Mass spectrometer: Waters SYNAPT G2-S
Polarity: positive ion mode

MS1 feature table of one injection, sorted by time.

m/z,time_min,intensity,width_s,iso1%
237.061,10.89,4.5e2,2,-
410.269,10.89,4.2e2,3,-
514.524,10.89,5.5e2,9,-
428.066,10.89,4.1e2,2,-
257.193,10.89,5.2e2,2,-
367.229,10.89,5.1e2,4,-
908.234,10.89,4.9e2,2,-
907.244,10.91,3.7e2,5,-
173.060,10.92,5.9e2,3,-
300.234,10.92,7.5e2,10,54
262.060,10.92,3.9e2,4,-
611.171,10.93,3.8e2,4,-
834.223,10.93,5.2e2,5,-
238.020,10.93,4.7e2,1,-
458.466,10.93,4.2e2,4,-
279.215,10.94,3.8e2,2,-
321.242,10.94,5.7e2,2,-
176.070,10.94,5.4e2,2,-
321.757,10.94,8.0e2,5,-
760.203,10.95,7.1e2,11,-
832.211,10.95,5.3e2,1,-
233.010,10.95,3.9e2,4,-
320.156,10.95,4.7e2,1,-
233.240,10.95,3.8e2,7,-
342.759,10.96,6.4e2,2,-
354.161,10.96,8.2e2,7,-
250.074,10.96,7.1e2,6,-
321.754,10.96,6.6e2,11,-
313.031,10.96,6.2e2,2,-
364.278,10.96,4.2e2,1,-
833.228,10.96,5.1e2,3,-
133.029,10.99,7.4e2,16,-
265.044,10.99,4.7e2,5,-
908.238,10.99,3.7e2,6,-
136.009,11.00,5.4e2,4,-
321.239,11.00,5.1e2,3,-
362.362,11.00,4.4e2,1,-
759.214,11.00,4.3e2,3,-
686.185,11.00,5.4e2,5,-
147.044,11.01,5.0e2,4,-
238.106,11.01,4.2e2,5,-
610.174,11.01,4.7e2,1,-
367.230,11.02,6.1e2,11,-
470.338,11.02,5.1e2,6,-
281.149,11.02,4.3e2,1,-
761.204,11.02,4.2e2,8,-
319.323,11.02,3.8e2,7,-
219.010,11.02,5.2e2,7,-
385.802,11.02,4.8e2,5,38
322.173,11.03,4.1e2,4,-
409.057,11.07,5.5e2,6,-
161.049,11.07,4.1e2,9,-
337.091,11.07,6.8e2,5,-
834.226,11.09,4.6e2,2,-
137.005,11.10,5.4e2,2,-
343.778,11.12,3.7e2,3,-
453.313,11.12,3.7e2,2,-
136.009,11.12,6.1e2,9,-
233.080,11.12,4.2e2,4,-
429.112,11.12,4.0e2,4,-
313.034,11.12,3.8e2,4,-
361.358,11.13,7.5e2,36,-
262.057,11.13,6.9e2,13,-
833.230,11.13,6.8e2,2,73
281.145,11.13,6.0e2,7,-
255.029,11.13,4.3e2,6,-
384.256,11.16,6.7e2,8,-
832.223,11.16,7.7e2,4,-
321.756,11.16,7.2e2,6,-
364.181,11.16,4.7e2,14,-
410.272,11.17,4.7e2,1,-
219.083,11.17,3.9e2,2,-
376.959,11.17,3.9e2,5,-
300.737,11.17,8.5e2,1,-
610.171,11.17,6.5e2,14,-
906.239,11.18,4.5e2,1,-
150.026,11.18,3.6e2,1,-
514.526,11.18,5.4e2,2,-
447.124,11.18,5.3e2,2,-
176.070,11.18,5.9e2,3,-
321.239,11.18,4.7e2,4,-
386.316,11.18,4.2e2,2,-
760.196,11.20,5.2e2,2,-
262.061,11.20,4.1e2,3,-
361.089,11.21,6.8e2,2,-
336.997,11.21,6.6e2,19,-
427.297,11.21,7.7e2,4,-
276.282,11.21,3.9e2,6,-
113.003,11.22,7.6e2,10,-
833.231,11.22,5.0e2,2,-
486.492,11.22,4.4e2,11,-
337.089,11.22,8.5e2,10,-
364.281,11.22,5.5e2,8,-
407.322,11.22,3.8e2,3,-
278.714,11.23,6.0e2,3,-
343.276,11.23,6.6e2,14,-
81.069,11.23,6.0e2,5,-
409.057,11.23,4.1e2,5,-
536.153,11.24,3.9e2,1,-
279.132,11.24,7.5e2,4,-
833.222,11.24,5.2e2,7,-
342.761,11.24,4.9e2,4,-
252.032,11.25,3.8e2,2,-
101.004,11.25,5.1e2,6,-
364.796,11.28,6.3e2,12,-
158.993,11.33,4.0e2,3,-
385.803,11.34,4.8e2,1,-
107.014,11.34,4.2e2,5,-
361.356,11.35,5.7e2,4,-
124.022,11.35,4.0e2,2,-
237.061,11.35,3.8e2,4,-
194.973,11.35,4.2e2,4,-
240.266,11.35,3.9e2,1,-
486.497,11.36,4.2e2,2,-
760.212,11.36,4.2e2,4,-
251.023,11.37,9.1e2,3,-
305.297,11.37,3.8e2,17,-
427.296,11.38,6.5e2,2,-
334.330,11.38,5.9e2,2,-
833.225,11.38,5.1e2,3,-
686.195,11.38,4.7e2,1,-
103.019,11.38,8.2e2,18,-
298.171,11.38,5.3e2,2,-
337.089,11.39,7.5e2,3,29
364.285,11.39,5.3e2,1,-
255.132,11.40,8.1e2,5,-
385.803,11.40,5.5e2,1,-
238.105,11.41,4.0e2,2,-
136.007,11.41,3.7e2,2,-
171.146,11.41,4.0e2,1,-
832.221,11.41,7.9e2,2,-
361.359,11.41,6.3e2,3,-
407.322,11.41,6.2e2,1,-
265.045,11.41,4.9e2,2,-
251.019,11.41,4.0e2,2,-
281.146,11.42,4.9e2,3,-
250.072,11.42,4.4e2,4,-
447.125,11.42,4.1e2,3,-
427.297,11.43,7.0e2,10,34
685.187,11.44,7.1e2,10,-
610.170,11.44,6.4e2,15,-
686.180,11.44,4.5e2,2,-
158.993,11.45,4.4e2,2,-
324.190,11.45,6.0e2,3,-
907.239,11.45,4.4e2,2,-
470.338,11.46,3.7e2,6,-
342.759,11.46,5.6e2,4,43
337.095,11.46,4.0e2,2,-
427.294,11.52,5.5e2,8,-
281.150,11.52,4.6e2,4,-
117.999,11.52,3.8e2,4,-
163.039,11.53,5.7e2,2,-
281.145,11.53,5.2e2,3,-
269.111,11.54,8.2e2,9,-
411.104,11.54,5.1e2,3,-
514.527,11.54,4.7e2,8,-
376.954,11.54,4.2e2,3,-
428.839,11.54,3.8e2,3,-
230.100,11.54,3.8e2,6,-
324.190,11.55,5.4e2,1,-
760.202,11.55,7.4e2,7,-
470.332,11.55,4.0e2,2,-
834.228,11.55,4.0e2,5,-
367.231,11.56,5.4e2,7,-
686.180,11.56,3.8e2,2,-
321.755,11.57,6.2e2,9,-
250.073,11.57,4.0e2,7,-
250.076,11.57,5.5e2,4,-
173.059,11.57,4.6e2,5,-
832.228,11.58,3.7e2,2,-
278.713,11.59,5.4e2,9,-
150.024,11.59,4.1e2,1,-
455.109,11.59,5.4e2,2,-
161.049,11.59,4.1e2,12,-
686.188,11.60,8.0e2,5,-
761.204,11.60,4.5e2,7,-
334.330,11.61,4.4e2,5,-
257.192,11.61,4.2e2,10,-
458.462,11.61,5.5e2,7,40
447.121,11.61,5.5e2,10,-
342.761,11.61,4.5e2,4,-
219.009,11.61,5.2e2,2,-
280.115,11.62,3.7e2,4,-
104.998,11.63,7.6e2,9,-
337.094,11.63,5.7e2,2,-
107.014,11.63,4.8e2,7,-
255.131,11.63,7.0e2,14,-
134.025,11.63,4.1e2,3,-
350.108,11.63,3.7e2,5,-
907.239,11.64,3.8e2,3,68
486.493,11.66,3.8e2,5,-
321.238,11.66,3.8e2,4,-
385.804,11.66,3.9e2,2,-
133.029,11.67,7.9e2,31,-
759.195,11.67,5.5e2,2,-
176.070,11.67,5.3e2,2,-
367.228,11.67,4.3e2,2,-
71.048,11.68,8.1e2,7,-
281.147,11.68,6.0e2,2,-
139.999,11.68,5.4e2,2,-
101.004,11.68,4.6e2,3,-
685.188,11.69,8.8e2,7,63
337.089,11.69,7.6e2,11,-
386.317,11.69,4.5e2,1,-
255.133,11.69,4.4e2,5,-
194.973,11.69,3.9e2,11,-
427.071,11.69,5.6e2,6,-
834.219,11.71,5.8e2,6,55
343.277,11.74,4.6e2,3,-
147.046,11.76,3.9e2,4,-
194.972,11.76,3.6e2,5,-
62.989,11.76,4.0e2,2,-
101.004,11.76,3.9e2,6,-
136.010,11.77,4.8e2,6,-
417.058,11.77,4.7e2,10,-
158.993,11.78,3.6e2,2,-
321.239,11.79,5.8e2,2,-
685.188,11.79,8.9e2,11,-
376.955,11.79,4.5e2,3,-
684.177,11.79,3.8e2,3,-
139.999,11.79,5.1e2,1,-
238.020,11.79,4.2e2,13,-
297.141,11.80,8.9e2,16,-
251.020,11.80,6.5e2,3,-
470.339,11.80,3.6e2,7,-
427.071,11.83,4.7e2,3,-
343.275,11.83,5.8e2,2,-
334.328,11.83,3.7e2,3,-
237.055,11.83,5.4e2,5,-
347.174,11.83,4.0e2,12,-
833.221,11.84,6.1e2,6,-
250.074,11.84,3.8e2,4,-
71.048,11.85,6.4e2,6,-
236.054,11.85,5.7e2,2,-
364.179,11.86,3.8e2,12,-
832.222,11.86,5.8e2,8,-
514.522,11.86,5.1e2,5,-
760.210,11.86,5.0e2,3,-
136.011,11.86,4.5e2,3,-
81.069,11.86,5.1e2,10,-
758.212,11.86,5.0e2,2,-
367.230,11.86,4.4e2,8,-
463.092,11.86,3.7e2,1,-
364.182,11.87,4.2e2,5,-
237.053,11.88,5.3e2,11,-
361.358,11.89,5.4e2,5,-
132.015,11.89,5.2e2,2,-
760.203,11.90,6.8e2,3,-
342.760,11.90,4.8e2,3,-
192.073,11.90,4.7e2,2,-
611.171,11.90,4.5e2,4,-
376.956,11.90,3.8e2,6,-
384.255,11.91,6.3e2,6,-
832.226,11.91,5.9e2,1,-
834.219,11.91,4.8e2,3,-
230.101,11.91,4.8e2,14,-
907.238,11.91,4.4e2,1,-
427.302,11.91,3.7e2,1,-
361.086,11.92,8.1e2,12,26
163.039,11.92,5.4e2,5,-
178.058,11.92,4.5e2,4,-
147.044,11.92,4.5e2,2,-
305.295,11.92,4.7e2,1,-
337.093,11.93,5.6e2,5,-
280.114,11.94,4.1e2,2,-
407.318,11.94,3.7e2,3,-
349.106,11.94,8.8e2,8,-
240.265,11.94,3.8e2,2,-
610.173,11.96,4.7e2,4,-
411.097,11.96,3.8e2,5,-
300.234,11.97,5.5e2,10,-
284.326,11.97,4.0e2,7,-
386.315,11.98,3.7e2,6,-
161.049,12.00,4.7e2,8,-
427.300,12.01,6.3e2,1,-
834.226,12.01,4.6e2,1,-
107.014,12.01,4.4e2,1,-
281.146,12.02,4.5e2,8,-
611.176,12.02,3.8e2,1,-
364.795,12.02,4.5e2,3,-
686.192,12.04,4.9e2,4,-
684.179,12.05,6.4e2,4,-
685.194,12.05,3.7e2,2,-
176.071,12.05,4.5e2,4,-
178.056,12.05,4.1e2,5,-
238.020,12.05,3.9e2,10,-
384.257,12.05,3.7e2,2,-
278.712,12.06,5.0e2,2,-
317.078,12.07,4.2e2,2,-
281.149,12.08,4.3e2,2,-
833.221,12.08,5.1e2,12,-
71.048,12.09,6.4e2,1,-
161.049,12.09,5.0e2,2,-
305.296,12.10,3.8e2,3,-
834.216,12.10,4.2e2,1,-
321.753,12.11,7.2e2,2,-
281.146,12.12,4.3e2,6,-
269.112,12.12,4.7e2,1,-
834.223,12.13,4.0e2,1,-
760.197,12.14,5.3e2,5,-
337.088,12.14,5.3e2,5,-
219.011,12.14,4.2e2,4,-
133.029,12.20,7.1e2,1,-
610.169,12.21,5.9e2,6,56
219.009,12.22,4.7e2,3,-
364.797,12.22,4.6e2,10,-
178.055,12.22,5.0e2,6,-
255.030,12.22,3.7e2,3,-
212.090,12.22,6.0e2,3,-
262.057,12.23,5.2e2,5,-
906.238,12.23,4.3e2,4,-
334.330,12.23,4.6e2,8,-
442.167,12.24,4.4e2,2,-
101.004,12.24,3.7e2,14,-
832.220,12.26,5.3e2,7,-
318.985,12.26,4.0e2,2,-
194.973,12.26,3.8e2,6,-
92.999,12.27,7.4e2,9,-
269.110,12.27,7.0e2,14,-
71.048,12.27,5.6e2,5,-
336.996,12.28,8.3e2,10,-
133.029,12.28,7.8e2,12,-
411.102,12.29,3.9e2,5,-
337.089,12.30,9.1e2,4,-
255.132,12.30,7.5e2,2,-
103.019,12.30,8.2e2,11,-
132.015,12.30,5.7e2,1,-
136.010,12.30,5.6e2,2,-
178.054,12.30,4.9e2,2,-
147.044,12.30,4.3e2,7,-
278.713,12.30,5.2e2,5,-
427.070,12.31,4.0e2,2,-
686.185,12.31,5.9e2,7,-
79.053,12.31,5.6e2,2,-
343.276,12.31,4.6e2,11,-
137.005,12.34,5.3e2,1,-
760.201,12.34,6.1e2,9,-
132.017,12.34,3.9e2,3,-
324.189,12.35,6.2e2,5,-
230.101,12.35,6.1e2,15,-
178.057,12.35,4.3e2,6,-
238.020,12.35,4.2e2,6,-
760.211,12.36,4.0e2,3,-
178.054,12.37,3.9e2,2,-
470.338,12.38,4.3e2,5,-
251.021,12.39,5.4e2,3,-
337.085,12.39,4.3e2,3,-
407.320,12.42,3.8e2,6,-
163.039,12.43,4.2e2,2,-
364.181,12.43,3.8e2,13,-
361.086,12.45,6.6e2,3,36
161.050,12.45,3.7e2,4,-
354.161,12.45,7.9e2,17,-
300.234,12.46,6.2e2,2,-
336.088,12.46,5.9e2,3,-
173.060,12.46,4.6e2,4,-
834.224,12.46,4.1e2,5,-
337.089,12.46,7.3e2,3,-
79.053,12.47,3.9e2,5,-
113.003,12.47,7.9e2,9,-
321.755,12.47,6.6e2,2,-
384.259,12.47,4.7e2,2,-
178.055,12.47,3.9e2,9,-
410.268,12.48,3.7e2,4,-
833.225,12.50,4.7e2,3,-
137.005,12.51,4.1e2,7,-
133.029,12.52,7.0e2,7,-
458.463,12.52,4.8e2,2,-
385.800,12.52,4.3e2,1,-
262.058,12.52,4.1e2,5,-
759.204,12.52,4.9e2,4,-
236.054,12.53,4.1e2,3,-
324.188,12.55,6.1e2,14,-
611.173,12.55,4.0e2,3,-
300.235,12.56,4.3e2,2,-
361.087,12.57,6.7e2,18,-
686.185,12.57,6.1e2,8,48
132.016,12.57,4.1e2,3,-
411.102,12.58,3.7e2,2,-
236.056,12.59,6.0e2,2,-
833.222,12.59,3.8e2,7,-
514.528,12.60,3.7e2,4,45
458.465,12.61,3.9e2,1,-
295.126,12.61,3.9e2,13,-
758.215,12.65,4.9e2,4,-
364.796,12.65,4.2e2,5,-
386.317,12.65,3.8e2,5,-
161.049,12.68,4.7e2,1,-
361.359,12.68,5.8e2,1,-
458.460,12.68,4.1e2,6,-
343.273,12.69,4.1e2,2,-
514.522,12.69,3.8e2,6,-
255.132,12.69,6.4e2,18,-
269.109,12.69,4.2e2,2,-
384.254,12.71,5.4e2,5,-
364.281,12.71,3.8e2,8,-
118.000,12.72,4.0e2,4,-
238.020,12.72,3.8e2,7,-
610.171,12.72,6.0e2,11,-
255.030,12.72,3.9e2,3,-
